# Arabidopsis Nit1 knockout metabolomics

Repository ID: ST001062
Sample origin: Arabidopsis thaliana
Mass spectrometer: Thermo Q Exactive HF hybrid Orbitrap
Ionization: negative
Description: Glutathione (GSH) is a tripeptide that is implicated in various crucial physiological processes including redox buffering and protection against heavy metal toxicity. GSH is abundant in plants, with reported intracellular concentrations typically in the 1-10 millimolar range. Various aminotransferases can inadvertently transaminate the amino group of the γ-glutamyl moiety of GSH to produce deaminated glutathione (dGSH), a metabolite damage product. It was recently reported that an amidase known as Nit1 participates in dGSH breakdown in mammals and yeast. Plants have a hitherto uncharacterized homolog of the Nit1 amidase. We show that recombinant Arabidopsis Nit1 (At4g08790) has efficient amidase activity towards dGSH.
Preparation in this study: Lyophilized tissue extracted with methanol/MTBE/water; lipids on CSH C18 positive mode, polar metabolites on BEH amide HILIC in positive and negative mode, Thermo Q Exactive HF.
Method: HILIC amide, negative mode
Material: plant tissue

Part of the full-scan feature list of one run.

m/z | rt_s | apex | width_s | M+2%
111.008 | 326 | 1.6e6 | 3 | -
606.123 | 326 | 7.2e5 | 2 | 11
440.024 | 326 | 2.3e5 | 4 | -
111.008 | 328 | 1.2e6 | 2 | -
189.033 | 328 | 2.1e5 | 5 | -
480.064 | 328 | 2.8e6 | 4 | 7
91.002 | 328 | 1.8e6 | 3 | -
297.119 | 328 | 1.4e6 | 4 | -
533.166 | 329 | 2.8e5 | 2 | -
248.080 | 329 | 3.5e5 | 8 | -
151.025 | 330 | 7.2e5 | 4 | -
338.960 | 330 | 7.7e5 | 6 | -
339.178 | 330 | 3.2e5 | 5 | -
105.514 | 330 | 2.6e5 | 3 | -
223.074 | 330 | 2.5e5 | 8 | -
71.011 | 330 | 2.2e5 | 8 | -
84.768 | 331 | 1.7e6 | 5 | -
135.044 | 331 | 1.2e6 | 3 | -
108.515 | 331 | 7.8e5 | 3 | -
438.998 | 331 | 6.0e5 | 8 | -
437.039 | 331 | 5.6e5 | 3 | -
531.099 | 331 | 5.5e5 | 10 | -
342.080 | 331 | 5.4e5 | 8 | -
108.518 | 331 | 4.0e5 | 3 | -
438.053 | 331 | 3.6e5 | 2 | -
225.066 | 331 | 3.0e5 | 7 | -
419.029 | 331 | 2.7e5 | 2 | -
339.053 | 331 | 1.1e6 | 8 | -
514.019 | 331 | 9.0e5 | 2 | -
223.048 | 331 | 2.6e5 | 8 | -
339.034 | 331 | 2.6e5 | 7 | -
179.071 | 333 | 1.2e6 | 8 | -
426.068 | 333 | 5.2e5 | 7 | -
444.100 | 333 | 3.8e5 | 6 | -
114.030 | 333 | 3.8e5 | 4 | -
234.041 | 333 | 2.3e6 | 7 | -
115.002 | 333 | 1.9e6 | 9 | -
149.023 | 333 | 1.6e6 | 8 | -
164.047 | 333 | 1.1e6 | 8 | -
574.121 | 333 | 6.8e5 | 4 | -
72.992 | 333 | 4.2e5 | 6 | -
701.135 | 333 | 4.0e5 | 6 | -
679.153 | 333 | 4.0e5 | 4 | -
85.019 | 333 | 3.6e5 | 8 | -
134.864 | 333 | 3.6e5 | 11 | -
323.041 | 333 | 2.5e5 | 4 | -
331.570 | 333 | 2.1e5 | 8 | -
100.932 | 334 | 5.8e5 | 11 | -
71.012 | 334 | 1.0e6 | 20 | -
717.109 | 335 | 3.5e5 | 4 | -
339.193 | 335 | 3.2e5 | 3 | -
338.964 | 335 | 4.0e5 | 4 | -
211.024 | 337 | 1.4e6 | 5 | -
275.151 | 337 | 8.0e5 | 5 | -
135.044 | 337 | 5.7e5 | 7 | -
192.033 | 337 | 2.6e5 | 7 | -
440.024 | 337 | 2.5e5 | 9 | -
85.028 | 338 | 3.7e5 | 4 | -
250.072 | 338 | 2.9e5 | 9 | -
326.109 | 338 | 2.0e5 | 3 | -
351.166 | 338 | 6.4e5 | 3 | -
100.932 | 338 | 5.3e5 | 6 | -
489.152 | 338 | 2.1e5 | 4 | -
297.119 | 339 | 3.4e5 | 5 | -
537.198 | 339 | 2.2e5 | 3 | -
464.278 | 340 | 1.5e6 | 4 | -
132.867 | 340 | 5.4e5 | 5 | -
535.146 | 340 | 3.3e5 | 3 | -
508.099 | 340 | 8.9e5 | 3 | 15
408.043 | 340 | 2.5e5 | 3 | -
85.028 | 341 | 4.5e5 | 6 | -
99.008 | 341 | 2.0e6 | 7 | -
111.008 | 342 | 1.1e6 | 9 | -
100.003 | 342 | 5.6e5 | 7 | -
101.023 | 342 | 4.8e5 | 22 | -
146.965 | 342 | 3.4e5 | 4 | -
347.026 | 342 | 2.9e5 | 7 | -
208.985 | 342 | 2.5e5 | 7 | -
142.025 | 342 | 2.1e5 | 4 | -
206.049 | 342 | 2.9e5 | 3 | -
457.208 | 342 | 2.7e5 | 3 | -
306.962 | 343 | 7.4e5 | 2 | -
214.880 | 343 | 8.3e5 | 8 | -
241.899 | 343 | 3.0e5 | 9 | -
216.877 | 343 | 2.4e5 | 8 | -
187.860 | 344 | 1.2e6 | 5 | -
189.857 | 344 | 7.6e5 | 5 | -
160.841 | 344 | 5.7e5 | 5 | -
162.838 | 344 | 5.6e5 | 5 | -
212.056 | 344 | 2.9e5 | 3 | -
341.124 | 345 | 8.4e5 | 4 | -
197.807 | 345 | 7.7e5 | 4 | -
195.810 | 345 | 6.1e5 | 4 | -
194.927 | 345 | 5.5e5 | 3 | -
452.019 | 345 | 4.7e5 | 3 | -
199.804 | 345 | 4.0e5 | 3 | -
98.955 | 345 | 3.1e5 | 3 | -
315.885 | 345 | 2.7e5 | 4 | -
317.881 | 345 | 2.3e5 | 4 | -
115.920 | 345 | 2.1e5 | 17 | -
841.101 | 345 | 3.0e6 | 3 | 32
424.038 | 345 | 1.2e6 | 3 | -
100.932 | 345 | 7.0e5 | 11 | -
320.959 | 345 | 5.8e5 | 3 | -
518.013 | 345 | 5.7e5 | 3 | -
241.002 | 345 | 4.8e5 | 3 | -
95.951 | 345 | 4.2e5 | 3 | -
74.989 | 345 | 3.8e5 | 3 | -
223.028 | 345 | 3.7e5 | 2 | -
105.510 | 345 | 3.6e5 | 3 | -
501.912 | 345 | 3.5e5 | 3 | -
105.262 | 345 | 3.4e5 | 3 | -
430.763 | 345 | 2.8e5 | 4 | -
105.512 | 345 | 2.4e5 | 3 | -
488.033 | 345 | 2.1e5 | 5 | -
207.050 | 345 | 2.1e5 | 5 | -
105.014 | 345 | 1.2e6 | 3 | -
134.894 | 346 | 4.6e5 | 4 | -
95.949 | 346 | 2.9e5 | 3 | -
74.990 | 346 | 2.4e5 | 6 | -
105.011 | 346 | 2.6e6 | 4 | -
178.036 | 346 | 5.7e5 | 5 | -
133.013 | 347 | 1.3e6 | 2 | -
656.148 | 347 | 2.2e5 | 2 | -
175.024 | 347 | 9.9e5 | 3 | -
89.023 | 348 | 4.7e5 | 3 | -
72.992 | 348 | 4.1e5 | 4 | -
135.011 | 348 | 2.5e5 | 7 | -
349.151 | 348 | 3.5e5 | 3 | -
142.025 | 348 | 2.9e5 | 4 | -
255.019 | 349 | 1.5e6 | 23 | -
831.505 | 349 | 1.5e6 | 3 | -
833.519 | 349 | 1.0e6 | 3 | 13
309.062 | 349 | 9.6e5 | 5 | -
145.013 | 349 | 6.6e5 | 9 | -
387.079 | 349 | 6.5e5 | 3 | 11
404.069 | 349 | 2.6e5 | 3 | -
193.050 | 349 | 2.3e5 | 6 | -
236.005 | 349 | 3.1e6 | 22 | -
195.029 | 349 | 1.4e6 | 5 | -
431.120 | 349 | 8.2e5 | 3 | -
385.114 | 349 | 5.7e5 | 3 | -
117.018 | 349 | 2.8e5 | 11 | -
325.078 | 349 | 2.3e5 | 9 | -
94.980 | 350 | 3.7e5 | 1 | -
221.118 | 350 | 2.5e5 | 4 | -
175.060 | 350 | 2.4e5 | 18 | -
487.125 | 351 | 3.0e6 | 3 | 5
679.153 | 351 | 3.2e5 | 2 | -
191.019 | 351 | 2.5e6 | 12 | 2
129.018 | 351 | 2.5e6 | 11 | -
498.162 | 351 | 2.1e6 | 3 | 5
544.168 | 351 | 2.0e6 | 3 | 7
133.013 | 351 | 1.7e6 | 4 | -
561.158 | 351 | 1.2e6 | 3 | 8
133.050 | 351 | 8.0e5 | 11 | -
101.023 | 351 | 6.0e5 | 11 | -
89.023 | 351 | 5.9e5 | 4 | -
85.028 | 351 | 5.7e5 | 5 | -
100.003 | 351 | 5.5e5 | 3 | -
534.139 | 351 | 4.2e5 | 2 | -
103.002 | 351 | 3.5e5 | 9 | -
142.025 | 351 | 3.1e5 | 6 | -
347.026 | 351 | 3.0e5 | 9 | -
197.807 | 351 | 2.6e5 | 4 | -
174.012 | 351 | 2.2e5 | 10 | -
99.008 | 352 | 2.2e6 | 9 | -
94.980 | 352 | 1.4e6 | 2 | -
185.031 | 352 | 1.3e6 | 9 | -
287.008 | 352 | 8.1e5 | 3 | -
594.151 | 352 | 4.3e5 | 2 | -
292.031 | 352 | 3.2e5 | 10 | -
241.899 | 352 | 3.1e5 | 3 | -
197.066 | 352 | 2.3e6 | 5 | 1
214.880 | 352 | 6.1e5 | 5 | -
189.857 | 352 | 3.9e5 | 5 | -
111.008 | 353 | 1.2e6 | 10 | -
133.013 | 353 | 1.1e6 | 5 | -
228.037 | 353 | 1.1e6 | 9 | -
179.055 | 353 | 9.9e5 | 9 | 4
89.023 | 353 | 7.1e5 | 7 | -
187.860 | 353 | 6.0e5 | 5 | -
256.020 | 353 | 4.9e5 | 22 | -
215.032 | 353 | 4.4e5 | 7 | -
187.037 | 353 | 3.7e5 | 4 | -
208.985 | 353 | 2.6e5 | 9 | -
161.045 | 353 | 2.6e5 | 18 | -
225.061 | 353 | 2.5e5 | 9 | -
214.056 | 353 | 2.4e5 | 5 | -
63.503 | 353 | 2.3e5 | 22 | -
374.059 | 353 | 1.6e6 | 3 | 8
146.965 | 353 | 6.4e5 | 4 | -
535.146 | 353 | 5.9e5 | 4 | -
132.867 | 353 | 5.3e5 | 2 | -
100.003 | 353 | 5.0e5 | 2 | -
134.864 | 353 | 4.3e5 | 9 | -
87.007 | 353 | 3.1e5 | 7 | -
113.023 | 353 | 2.5e5 | 12 | -
365.124 | 354 | 4.0e5 | 7 | -
656.148 | 354 | 6.7e5 | 3 | -
406.031 | 354 | 5.8e5 | 4 | -
91.002 | 355 | 1.8e6 | 10 | -
100.932 | 355 | 5.7e5 | 14 | -
100.003 | 355 | 4.3e5 | 4 | -
242.052 | 355 | 4.3e5 | 9 | -
339.108 | 356 | 2.7e6 | 4 | 3
533.167 | 356 | 7.0e5 | 2 | -
72.992 | 356 | 4.4e5 | 5 | -
218.030 | 356 | 2.2e5 | 8 | -
121.028 | 357 | 9.0e5 | 2 | -
231.931 | 357 | 7.2e5 | 6 | -
132.867 | 357 | 6.5e5 | 4 | -
717.109 | 357 | 3.9e5 | 3 | -
533.105 | 357 | 5.2e5 | 13 | -
701.135 | 357 | 4.1e5 | 3 | -
223.118 | 357 | 3.7e5 | 3 | -
371.135 | 358 | 4.0e5 | 3 | -
96.959 | 358 | 2.4e5 | 3 | -
348.072 | 358 | 3.8e5 | 3 | -
440.084 | 358 | 2.3e5 | 9 | -
339.124 | 358 | 2.2e5 | 2 | -
84.769 | 359 | 2.1e6 | 8 | -
339.091 | 359 | 1.8e6 | 3 | -
223.071 | 359 | 1.3e6 | 3 | -
339.103 | 359 | 8.5e5 | 7 | -
179.071 | 359 | 4.6e5 | 9 | -
339.034 | 359 | 4.4e5 | 3 | -
75.463 | 359 | 3.6e5 | 5 | -
85.020 | 359 | 3.5e5 | 8 | -
337.150 | 359 | 2.9e5 | 3 | -
339.117 | 359 | 2.9e5 | 4 | -
355.067 | 359 | 2.6e5 | 2 | -
169.792 | 359 | 2.1e5 | 7 | -
165.050 | 359 | 2.1e5 | 6 | -
338.964 | 359 | 1.2e6 | 6 | -
223.003 | 359 | 7.8e5 | 8 | -
817.145 | 359 | 6.6e5 | 2 | -
682.161 | 359 | 6.6e5 | 5 | -
119.266 | 359 | 5.2e5 | 3 | -
337.360 | 359 | 4.7e5 | 4 | -
340.797 | 359 | 4.4e5 | 4 | -
68.006 | 359 | 2.5e5 | 8 | -
119.269 | 359 | 2.5e5 | 2 | -
222.147 | 359 | 2.4e5 | 4 | -
223.980 | 359 | 2.3e5 | 4 | -
557.021 | 359 | 4.8e5 | 2 | -
71.012 | 360 | 2.3e6 | 9 | -
91.002 | 360 | 1.6e6 | 4 | -
219.046 | 360 | 2.1e5 | 7 | -
224.866 | 360 | 6.0e5 | 2 | -
75.573 | 360 | 3.1e5 | 6 | -
84.768 | 361 | 3.6e6 | 7 | -
527.011 | 361 | 2.6e6 | 3 | 15
115.002 | 361 | 2.3e6 | 8 | -
208.037 | 361 | 2.3e6 | 8 | -
241.002 | 361 | 2.3e6 | 3 | -
111.763 | 361 | 2.0e6 | 3 | -
164.047 | 361 | 2.0e6 | 9 | -
321.062 | 361 | 2.0e6 | 7 | -
98.955 | 361 | 1.6e6 | 5 | -
438.998 | 361 | 1.5e6 | 9 | -
121.028 | 361 | 1.5e6 | 5 | -
75.462 | 361 | 1.1e6 | 7 | -
111.766 | 361 | 1.1e6 | 3 | -
787.135 | 361 | 1.1e6 | 3 | -
379.942 | 361 | 9.3e5 | 3 | -
285.001 | 361 | 7.5e5 | 3 | -
259.013 | 361 | 7.5e5 | 5 | -
193.013 | 361 | 7.2e5 | 8 | -
545.022 | 361 | 6.9e5 | 2 | -
85.019 | 361 | 6.5e5 | 7 | -
895.118 | 361 | 6.4e5 | 2 | -
176.916 | 361 | 6.4e5 | 4 | -
163.039 | 361 | 6.2e5 | 8 | -
71.011 | 361 | 5.1e5 | 8 | -
320.959 | 361 | 4.9e5 | 3 | -
340.791 | 361 | 3.9e5 | 4 | -
331.571 | 361 | 3.7e5 | 5 | -
346.831 | 361 | 3.5e5 | 5 | -
169.788 | 361 | 3.5e5 | 5 | -
112.014 | 361 | 3.4e5 | 2 | -
317.996 | 361 | 3.0e5 | 3 | -
95.951 | 361 | 3.0e5 | 2 | -
196.923 | 361 | 6.8e5 | 3 | -
97.958 | 362 | 2.7e5 | 3 | -
74.989 | 362 | 2.2e5 | 3 | -
205.044 | 362 | 2.9e5 | 4 | -
372.043 | 363 | 2.4e6 | 3 | -
440.000 | 363 | 4.6e5 | 8 | -
340.056 | 363 | 2.2e5 | 4 | -
430.081 | 364 | 4.6e5 | 2 | -
72.992 | 364 | 3.5e5 | 5 | -
675.106 | 364 | 2.4e5 | 3 | -
191.019 | 364 | 2.1e6 | 19 | -
369.082 | 364 | 7.9e5 | 3 | -
207.029 | 364 | 6.1e5 | 5 | -
100.003 | 364 | 4.7e5 | 6 | -
469.256 | 364 | 4.4e5 | 2 | -
717.109 | 364 | 4.2e5 | 10 | -
701.135 | 364 | 3.7e5 | 11 | -
519.100 | 364 | 2.8e5 | 6 | -
187.941 | 364 | 2.2e5 | 5 | -
439.161 | 364 | 3.9e5 | 5 | -
223.119 | 364 | 3.2e5 | 6 | -
407.060 | 364 | 3.0e5 | 14 | -
91.002 | 365 | 1.8e6 | 11 | -
323.088 | 365 | 5.8e5 | 4 | -
111.008 | 365 | 5.0e5 | 5 | -
535.146 | 365 | 4.5e5 | 4 | -
270.977 | 365 | 3.6e5 | 2 | -
147.029 | 365 | 2.8e5 | 6 | -
128.958 | 365 | 2.5e5 | 31 | -
99.007 | 366 | 9.9e5 | 3 | -
361.115 | 366 | 2.8e5 | 2 | -
188.035 | 366 | 2.7e5 | 3 | -
133.049 | 367 | 7.5e5 | 5 | -
89.023 | 367 | 5.1e5 | 7 | -
161.008 | 367 | 2.5e5 | 5 | -
423.034 | 367 | 2.2e5 | 17 | -
175.024 | 367 | 4.3e5 | 4 | -
463.049 | 367 | 3.0e5 | 2 | -
418.085 | 368 | 6.4e5 | 2 | -
133.013 | 368 | 5.0e5 | 6 | -
132.867 | 368 | 4.2e5 | 11 | -
72.992 | 368 | 3.4e5 | 3 | -
85.028 | 368 | 3.1e5 | 7 | -
149.045 | 369 | 2.9e5 | 21 | -
89.023 | 369 | 5.4e5 | 4 | -
124.983 | 370 | 2.7e5 | 3 | -
103.002 | 370 | 2.4e5 | 22 | -
345.109 | 370 | 4.7e5 | 3 | -
341.124 | 371 | 1.4e6 | 4 | -
133.050 | 371 | 9.1e5 | 9 | -
500.157 | 371 | 6.6e5 | 3 | -
100.003 | 371 | 4.8e5 | 5 | -
339.187 | 371 | 2.1e5 | 8 | -
440.024 | 372 | 4.4e5 | 13 | -
523.148 | 372 | 5.4e5 | 2 | -
373.150 | 372 | 5.3e5 | 4 | -
89.023 | 372 | 5.3e5 | 5 | -
424.050 | 372 | 4.9e5 | 26 | -
113.023 | 372 | 2.0e5 | 22 | -
91.002 | 374 | 1.6e6 | 3 | -
217.035 | 374 | 9.5e5 | 4 | -
357.119 | 374 | 6.6e5 | 3 | -
179.055 | 374 | 6.2e5 | 20 | -
100.003 | 374 | 4.6e5 | 4 | -
236.056 | 374 | 3.1e5 | 6 | -
195.029 | 374 | 2.9e5 | 3 | -
401.099 | 374 | 2.5e5 | 3 | -
339.109 | 374 | 2.4e5 | 6 | -
338.088 | 374 | 2.8e6 | 2 | -
678.169 | 374 | 2.1e6 | 3 | -
401.084 | 374 | 1.6e6 | 2 | 4
384.094 | 374 | 5.3e5 | 2 | -
151.039 | 374 | 3.9e5 | 3 | -
533.145 | 375 | 6.6e5 | 2 | -
283.104 | 375 | 2.4e6 | 3 | 2
194.049 | 375 | 2.3e6 | 3 | 5
534.129 | 375 | 2.4e5 | 3 | -
386.077 | 375 | 2.2e5 | 3 | -
111.008 | 376 | 6.3e5 | 11 | -
132.867 | 376 | 4.2e5 | 7 | -
242.052 | 376 | 5.4e5 | 18 | -
215.032 | 376 | 3.8e5 | 17 | -
675.106 | 376 | 2.2e5 | 3 | -
398.021 | 377 | 2.1e5 | 3 | -
535.146 | 378 | 2.3e6 | 3 | 6
89.023 | 378 | 5.2e5 | 5 | -
365.124 | 378 | 2.3e5 | 3 | -
99.008 | 378 | 1.3e6 | 11 | -
101.023 | 378 | 4.7e5 | 10 | -
349.041 | 379 | 7.5e5 | 3 | -
111.008 | 379 | 7.2e5 | 5 | -
506.120 | 379 | 5.5e5 | 2 | 14
473.203 | 379 | 2.3e5 | 3 | -
309.062 | 379 | 6.7e5 | 4 | -
112.987 | 379 | 5.0e5 | 21 | -
193.050 | 379 | 4.6e5 | 4 | -
72.992 | 379 | 3.9e5 | 5 | -
668.184 | 379 | 3.6e5 | 3 | -
236.005 | 380 | 2.4e6 | 29 | -
391.100 | 380 | 8.5e5 | 3 | -
374.109 | 380 | 6.8e5 | 3 | -
85.028 | 380 | 3.2e5 | 12 | -
166.050 | 380 | 2.7e5 | 3 | -
328.104 | 380 | 2.5e5 | 3 | -
364.081 | 380 | 2.2e5 | 3 | -
361.114 | 380 | 2.3e5 | 3 | -
99.008 | 381 | 1.1e6 | 4 | -
808.232 | 381 | 8.6e5 | 2 | 13
292.031 | 381 | 2.1e5 | 29 | -
514.157 | 381 | 2.5e6 | 2 | 6
531.147 | 381 | 2.4e6 | 2 | 4
468.151 | 381 | 1.1e6 | 2 | -
504.128 | 381 | 8.2e5 | 2 | -
325.078 | 382 | 2.3e5 | 28 | -
242.015 | 382 | 2.3e5 | 29 | -
111.008 | 383 | 6.5e5 | 4 | -
139.983 | 383 | 3.8e5 | 3 | -
